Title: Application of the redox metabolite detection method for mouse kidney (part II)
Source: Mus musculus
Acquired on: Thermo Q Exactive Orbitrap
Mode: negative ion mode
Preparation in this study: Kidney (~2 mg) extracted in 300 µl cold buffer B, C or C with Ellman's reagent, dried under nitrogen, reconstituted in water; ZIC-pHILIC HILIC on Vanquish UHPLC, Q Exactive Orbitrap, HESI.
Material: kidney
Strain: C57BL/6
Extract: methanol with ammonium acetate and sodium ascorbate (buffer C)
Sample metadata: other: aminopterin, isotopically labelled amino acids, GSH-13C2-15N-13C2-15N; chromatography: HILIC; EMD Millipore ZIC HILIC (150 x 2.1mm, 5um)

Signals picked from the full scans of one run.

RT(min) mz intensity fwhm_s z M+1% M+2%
10.57 143.071 1.1e5 57 - - -
10.57 457.889 1.1e5 10 - - -
10.57 401.145 1.1e5 10 - - -
10.57 444.033 1.1e5 19 - - -
10.57 358.985 1.0e5 6 - - -
10.57 189.004 9.9e4 17 - - -
10.57 274.981 9.7e4 9 - - -
10.57 476.985 9.4e4 11 - - -
10.57 294.928 9.2e4 11 - - -
10.57 232.903 8.7e4 10 - - -
10.57 170.994 8.2e4 15 - - -
10.59 271.105 6.4e5 14 1 20 -
10.59 335.966 6.3e5 10 - - -
10.59 351.051 2.4e5 17 1 14 -
10.59 333.028 2.4e5 15 1 5 -
10.59 369.082 2.2e5 12 1 20 -
10.59 270.986 1.8e5 11 - - -
10.59 268.983 1.4e5 15 - - -
10.59 400.042 1.0e5 11 - - -
10.61 254.913 6.1e5 14 - - -
10.61 158.925 4.2e5 11 - - -
10.61 420.022 3.3e5 12 1 13 -
10.61 152.927 2.6e5 17 - - -
10.61 531.919 2.3e5 9 - - -
10.61 87.045 2.1e5 243 - - -
10.61 275.022 2.0e5 10 - - -
10.61 198.017 2.0e5 13 - - -
10.61 507.066 2.0e5 12 - - -
10.61 269.091 2.0e5 16 - - -
10.61 116.983 1.9e5 39 - - -
10.61 285.997 1.7e5 7 - - -
10.61 178.940 1.5e5 13 - - -
10.61 431.098 1.5e5 12 - - -
10.61 106.023 1.4e5 15 - - -
10.61 319.012 1.3e5 10 - - -
10.61 449.028 1.3e5 14 - - -
10.61 651.881 1.1e5 15 - - -
10.61 325.185 1.1e5 17 - - -
10.61 232.894 1.1e5 12 - - -
10.61 199.001 1.1e5 9 - - -
10.61 140.020 1.0e5 9 - - -
10.61 553.904 1.0e5 14 - - -
10.61 266.968 9.9e4 11 - - -
10.61 366.027 9.8e4 5 - - -
10.61 169.087 9.7e4 9 - - -
10.61 279.233 9.2e4 6 - - -
10.61 296.983 8.2e4 12 - - -
10.61 377.922 7.7e4 13 - - -
10.63 512.823 3.6e5 11 - - -
10.63 414.847 2.9e5 11 - - -
10.63 454.977 1.1e5 10 - - -
10.64 174.947 7.3e5 19 - - -
10.64 118.952 3.9e5 17 - - -
10.64 334.880 3.8e5 14 - - -
10.64 168.007 3.5e5 13 - - -
10.64 168.991 3.0e5 13 - - -
10.64 210.018 2.0e5 13 - - -
10.64 236.903 1.3e5 15 - - -
10.64 410.037 1.1e5 9 - - -
10.64 133.087 1.1e5 35 - - -
10.64 335.043 1.1e5 12 - - -
10.64 337.708 1.0e5 11 - - -
10.64 180.952 1.0e5 17 - - -
10.64 110.025 8.5e4 22 - - -
10.64 307.994 8.2e4 11 - - -
10.64 230.126 7.8e4 14 - - -
10.66 303.095 1.5e5 10 - - -
10.68 412.883 6.6e5 14 - - -
10.68 333.121 5.5e5 12 1 19 -
10.68 336.062 4.5e5 12 - - -
10.68 312.978 3.8e5 10 - - -
10.68 304.992 3.6e5 14 - - -
10.68 88.988 2.9e5 35 - - -
10.68 475.030 1.8e5 8 - - -
10.68 426.914 1.4e5 11 - - -
10.68 364.066 1.4e5 14 - - -
10.68 536.959 1.3e5 10 - - -
10.68 311.981 1.1e5 5 - - -
10.68 98.025 9.9e4 32 - - -
10.68 100.040 9.6e4 28 - - -
10.68 534.804 8.7e4 6 - - -
10.68 311.169 8.4e4 22 - - -
10.68 478.922 7.8e4 9 - - -
10.70 312.060 7.0e5 13 1 9 25
10.70 467.045 4.4e5 12 - - -
10.70 348.026 3.5e5 11 - - -
10.70 406.032 3.3e5 12 - - -
10.70 424.042 2.6e5 11 - - -
10.70 601.140 1.2e5 12 - - -
10.70 359.015 9.7e4 13 - - -
10.70 434.865 8.7e4 9 - - -
10.70 476.959 8.5e4 9 - - -
10.72 261.038 5.8e5 12 1 8 -
10.72 274.141 4.7e5 13 1 10 -
10.72 328.938 4.3e5 11 1 3 -
10.72 424.056 3.2e5 14 - - -
10.72 404.061 2.5e5 10 - - -
10.72 320.075 1.7e5 13 - - -
10.72 392.016 1.7e5 11 - - -
10.72 306.084 1.6e5 10 - - -
10.72 247.130 1.3e5 13 - - -
10.72 265.355 1.2e5 11 - - -
10.72 533.096 1.2e5 12 - - -
10.72 404.028 1.1e5 13 - - -
10.72 279.038 1.1e5 6 - - -
10.72 261.109 9.8e4 16 - - -
10.72 297.047 9.7e4 94 - - -
10.72 253.217 9.3e4 9 - - -
10.72 727.116 9.1e4 9 - - -
10.72 314.980 8.1e4 11 - - -
10.72 394.016 7.9e4 9 - - -
10.75 470.563 2.8e5 14 2 43 -
10.75 346.948 2.5e5 12 - - -
10.75 885.118 2.2e5 13 - - -
10.75 179.063 2.2e5 9 - - -
10.75 313.373 1.7e5 13 - - -
10.75 382.551 1.6e5 15 - - -
10.75 205.160 1.4e5 9 - - -
10.75 386.097 1.4e5 13 - - -
10.75 424.951 1.4e5 17 - - -
10.75 390.956 9.1e4 11 - - -
10.75 468.047 9.1e4 9 - - -
10.75 372.119 8.6e4 9 - - -
10.79 221.060 4.1e5 12 - - -
10.79 438.983 2.6e5 12 - - -
10.79 80.965 2.0e5 232 - - -
10.79 387.011 1.9e5 17 - - -
10.79 378.098 1.5e5 13 - - -
10.79 278.036 1.4e5 13 - - -
10.79 381.215 1.3e5 16 - - -
10.79 256.079 1.3e5 13 - - -
10.79 331.163 1.2e5 14 - - -
10.79 258.038 1.2e5 6 - - -
10.79 446.933 1.0e5 6 - - -
10.79 229.083 8.6e4 6 - - -
10.81 294.366 1.7e5 13 3 37 -
10.82 179.064 6.1e5 17 - - -
10.82 503.162 5.7e5 14 1 26 -
10.82 298.060 2.8e5 15 - - -
10.82 379.033 1.8e5 30 - - -
10.82 230.000 1.1e5 6 - - -
10.82 440.916 1.1e5 9 - - -
10.82 267.015 1.0e5 4 - - -
10.82 235.121 1.0e5 6 - - -
10.82 353.053 9.5e4 9 - - -
10.82 470.013 8.2e4 4 - - -
10.84 326.974 7.4e5 20 - - -
10.84 303.131 4.8e5 16 - - -
10.84 422.999 3.1e5 13 - - -
10.84 317.183 2.5e5 13 1 8 -
10.84 361.009 2.0e5 16 - - -
10.84 422.985 1.7e5 16 - - -
10.84 387.055 1.0e5 19 - - -
10.84 438.023 8.4e4 18 - - -
10.86 89.006 5.3e5 11 - - -
10.86 394.068 4.9e5 18 - - -
10.86 299.015 4.2e5 21 - - -
10.86 283.264 2.6e5 5 - - -
10.86 135.012 2.1e5 15 - - -
10.86 86.001 1.8e5 11 - - -
10.86 279.085 1.4e5 8 - - -
10.86 350.041 1.3e5 6 - - -
10.86 389.018 9.8e4 6 - - -
10.86 225.062 9.8e4 11 - - -
10.86 378.037 9.8e4 4 - - -
10.86 239.023 9.1e4 6 - - -
10.86 283.106 9.0e4 6 - - -
10.86 595.140 9.0e4 11 - - -
10.86 323.029 8.7e4 6 - - -
10.86 245.028 8.1e4 6 - - -
10.86 222.062 7.9e4 9 - - -
10.88 497.055 4.9e5 11 1 7 -
10.88 429.035 8.2e4 9 - - -
10.90 359.120 7.2e5 13 1 10 -
10.90 88.988 6.7e5 15 - - -
10.90 224.033 5.3e5 13 - - -
10.90 72.993 4.8e5 21 - - -
10.90 125.024 4.6e5 17 - - -
10.90 535.037 4.0e5 14 - - -
10.90 559.179 3.7e5 10 1 22 -
10.90 235.014 3.0e5 16 - - -
10.90 245.126 2.5e5 15 - - -
10.90 193.055 2.4e5 9 - - -
10.90 307.048 2.3e5 5 - - -
10.90 96.977 2.1e5 37 - - -
10.90 263.038 2.1e5 17 - - -
10.90 306.113 1.8e5 13 - - -
10.90 105.758 1.4e5 19 - - -
10.90 653.078 1.4e5 9 - - -
10.90 463.097 1.3e5 11 - - -
10.90 326.021 1.1e5 11 - - -
10.90 277.552 1.1e5 11 - - -
10.90 273.145 1.1e5 11 - - -
10.90 287.172 1.0e5 11 - - -
10.90 419.143 1.0e5 6 - - -
10.90 338.049 1.0e5 9 - - -
10.90 330.033 9.6e4 9 - - -
10.90 326.962 8.6e4 6 - - -
10.90 280.208 8.3e4 6 - - -
10.90 527.064 8.2e4 6 - - -
10.90 255.039 8.1e4 6 - - -
10.91 437.019 6.9e5 14 - - -
10.91 456.993 4.6e5 19 - - -
10.91 459.000 1.1e5 13 - - -
10.93 201.038 7.6e5 19 - - -
10.93 179.065 6.0e5 11 - - -
10.93 135.037 5.7e5 15 - - -
10.93 157.012 5.1e5 21 - - -
10.93 560.142 5.0e5 13 1 22 -
10.93 135.039 3.7e5 13 - - -
10.93 351.038 3.5e5 17 1 23 -
10.93 263.475 3.3e5 14 2 43 -
10.93 319.044 2.9e5 12 - - -
10.93 141.019 2.7e5 17 - - -
10.93 279.566 2.7e5 13 2 27 -
10.93 423.061 2.1e5 13 - - -
10.93 282.522 2.1e5 14 - - -
10.93 279.052 1.8e5 13 - - -
10.93 135.072 1.8e5 24 - - -
10.93 162.049 1.7e5 21 - - -
10.93 348.956 1.6e5 12 - - -
10.93 244.962 1.3e5 11 - - -
10.93 241.545 1.3e5 6 - - -
10.93 239.077 1.2e5 6 - - -
10.93 219.036 1.0e5 9 - - -
10.93 617.124 8.7e4 9 - - -
10.93 404.015 8.7e4 18 - - -
10.93 372.052 8.2e4 9 - - -
10.95 661.075 1.1e5 17 1 20 -
10.97 277.050 4.3e5 12 - - -
10.97 289.141 3.5e5 10 - - -
10.97 313.081 3.4e5 8 - - -
10.97 527.958 2.9e5 17 1 27 41
10.97 253.086 1.8e5 11 - - -
10.97 409.100 1.2e5 13 - - -
10.97 318.151 1.1e5 12 - - -
10.97 342.939 1.0e5 15 - - -
10.97 415.124 9.7e4 6 - - -
10.97 254.989 9.0e4 14 - - -
10.97 230.000 8.5e4 9 - - -
10.97 304.134 8.0e4 6 - - -
10.97 685.011 7.8e4 13 - - -
11.00 366.108 4.7e5 12 1 15 -
11.00 325.520 4.4e5 13 - - -
11.00 272.000 3.9e5 15 1 10 -
11.00 402.995 3.7e5 14 1 5 -
11.00 310.989 3.5e5 19 - - -
11.00 652.049 3.0e5 13 1 22 -
11.00 587.031 2.0e5 14 - - -
11.00 274.105 1.7e5 21 - - -
11.00 306.940 1.6e5 33 - - -
11.00 329.022 1.5e5 16 - - -
11.00 143.071 1.3e5 69 - - -
11.00 506.991 1.2e5 12 1 44 -
11.00 397.069 1.1e5 9 - - -
11.00 398.132 1.1e5 12 - - -
11.00 98.974 9.5e4 17 - - -
11.00 265.148 8.7e4 6 - - -
11.00 144.111 7.8e4 161 - - -
11.02 404.028 1.3e5 25 - - -
11.04 135.025 6.8e5 13 - - -
11.04 317.147 6.5e5 15 - - -
11.04 129.056 1.7e5 386 - - -
11.04 103.999 1.2e5 93 - - -
11.04 133.087 1.1e5 187 - - -
11.04 518.136 1.0e5 12 - - -
11.04 228.984 9.0e4 10 - - -
11.04 283.023 8.6e4 7 - - -
11.06 251.104 2.4e5 12 - - -
11.06 580.080 8.6e4 13 - - -
11.07 310.115 5.6e5 26 - - -
11.07 230.997 3.0e5 17 - - -
11.07 207.114 2.0e5 11 - - -
11.07 134.047 1.4e5 61 - - -
11.07 239.004 1.2e5 33 - - -
11.07 439.019 1.2e5 15 - - -
11.07 504.085 1.1e5 13 - - -
11.07 333.040 1.1e5 12 - - -
11.07 246.992 1.1e5 13 - - -
11.07 480.023 9.4e4 7 - - -
11.07 244.970 9.0e4 6 - - -
11.07 395.027 8.1e4 10 - - -
11.11 454.076 4.5e5 13 1 21 -
11.11 570.074 4.4e5 13 - - -
11.11 282.084 1.7e5 14 - - -
11.11 241.545 1.2e5 11 - - -
11.11 179.020 9.8e4 41 - - -
11.11 74.993 8.0e4 15 - - -
11.13 592.056 1.0e5 14 - - -
11.15 177.546 7.8e5 13 2 20 -
11.15 378.081 2.9e5 12 1 19 -
11.15 536.069 2.5e5 11 - - -
11.15 180.066 1.4e5 15 - - -
11.15 181.024 1.4e5 15 - - -
11.15 481.168 1.3e5 14 1 28 -
11.15 249.150 1.2e5 22 - - -
11.15 719.160 1.1e5 11 - - -
11.15 169.087 8.3e4 26 - - -
11.15 476.058 8.2e4 8 - - -
11.18 289.116 4.1e5 10 1 14 13
11.18 384.033 3.8e5 13 1 10 -
11.18 460.028 3.4e5 14 1 14 -
11.18 465.151 2.7e5 12 1 17 -
11.18 459.199 2.5e5 9 1 19 -
11.18 332.110 2.2e5 12 - - -
11.18 403.148 2.2e5 13 1 19 -
11.18 725.112 1.5e5 11 - - -
11.18 311.118 8.7e4 13 - - -
11.20 620.023 2.0e5 15 1 25 -
11.22 157.087 1.2e5 258 - - -
11.22 110.025 1.1e5 43 - - -
11.22 362.997 1.1e5 11 - - -
11.22 182.964 9.6e4 93 - - -
11.22 82.455 8.2e4 15 - - -
11.25 241.012 1.7e5 15 - - -
11.25 307.151 1.6e5 28 - - -
11.25 764.055 1.2e5 11 - - -
11.25 205.160 1.1e5 72 - - -
11.25 154.975 9.7e4 13 - - -
11.25 788.143 9.1e4 11 - - -
11.25 448.066 8.2e4 13 - - -
11.25 275.136 8.1e4 12 - - -
11.29 523.058 3.9e5 14 - - -
11.29 299.065 2.2e5 13 - - -
11.29 377.013 1.8e5 11 - - -
11.29 425.111 1.3e5 9 - - -
11.29 337.044 1.2e5 13 - - -
11.29 604.119 1.1e5 5 - - -
11.29 269.091 1.1e5 13 - - -
11.29 240.994 8.9e4 10 - - -
11.29 122.025 8.0e4 32 - - -
11.29 390.153 8.0e4 10 - - -
11.31 294.029 6.4e5 16 - - -
11.31 611.076 7.7e4 10 1 37 -
11.33 481.001 7.5e5 15 1 14 47
11.33 447.063 5.0e5 14 - - -
11.33 203.104 5.0e5 13 1 11 -
11.33 318.095 4.6e5 13 - - -
11.33 306.077 4.6e5 13 1 10 7
11.33 304.061 3.8e5 13 1 10 -
11.33 528.181 3.7e5 12 1 34 13
11.33 135.025 3.2e5 11 - - -
11.33 96.978 2.3e5 115 - - -
11.33 297.071 2.0e5 14 - - -
11.33 239.997 1.9e5 12 - - -
11.33 272.089 1.6e5 13 - - -
11.33 250.039 1.6e5 18 1 21 -
11.33 373.066 1.3e5 14 - - -
11.33 116.960 1.2e5 483 - - -
11.33 350.103 1.2e5 11 - - -
11.33 120.012 1.2e5 17 - - -
11.33 461.082 8.0e4 10 - - -
11.35 427.053 8.7e4 10 - - -
11.36 78.959 6.0e5 11 - - -
11.36 137.041 5.9e5 13 - - -
11.36 212.037 3.1e5 15 - - -
11.36 149.009 2.9e5 13 - - -
11.36 378.189 1.8e5 12 1 21 -
11.36 168.521 1.8e5 17 - - -
11.36 295.032 8.7e4 11 - - -
11.38 667.150 3.4e5 10 1 29 11
11.38 449.082 1.7e5 12 1 18 -
11.38 517.156 1.6e5 12 1 21 -
11.38 349.054 1.1e5 19 - - -
11.40 344.160 5.4e5 14 1 12 -
11.40 115.046 1.3e5 15 - - -
11.40 232.010 1.1e5 17 - - -
11.40 425.051 9.3e4 13 - - -
11.40 137.542 9.3e4 11 - - -
11.40 689.134 8.8e4 10 - - -
11.40 148.033 8.1e4 43 - - -
11.42 535.586 3.3e5 14 2 55 -
11.42 356.388 2.0e5 12 3 45 -
11.42 289.068 1.7e5 12 - - -
11.43 483.127 4.5e5 11 1 13 -
11.43 242.057 1.6e5 16 - - -
11.43 241.047 1.6e5 14 - - -
11.43 347.069 9.1e4 14 - - -
11.43 365.037 8.4e4 24 - - -
11.47 261.073 4.2e5 12 1 8 -
11.47 304.079 2.1e5 13 1 16 -
11.47 361.019 1.8e5 21 - - -
11.47 380.048 1.6e5 18 1 27 -
11.47 295.108 8.9e4 15 - - -
11.49 339.037 3.5e5 19 - - -
11.49 387.054 2.5e5 12 1 11 -
11.51 90.971 5.2e5 37 - - -
11.51 267.038 1.3e5 14 - - -
11.51 285.024 1.3e5 17 - - -
11.51 102.056 1.3e5 17 - - -
11.51 444.076 1.3e5 15 1 24 -
11.51 551.154 1.1e5 12 1 32 -
11.51 382.093 1.1e5 12 - - -
11.51 206.031 1.0e5 41 - - -
11.51 143.035 7.8e4 65 - - -
11.53 403.113 3.2e5 14 - - -
11.54 100.986 7.6e5 30 - - -
11.54 290.100 5.5e5 12 1 11 -
11.54 407.065 2.3e5 12 1 12 -
11.54 348.105 1.4e5 14 - - -
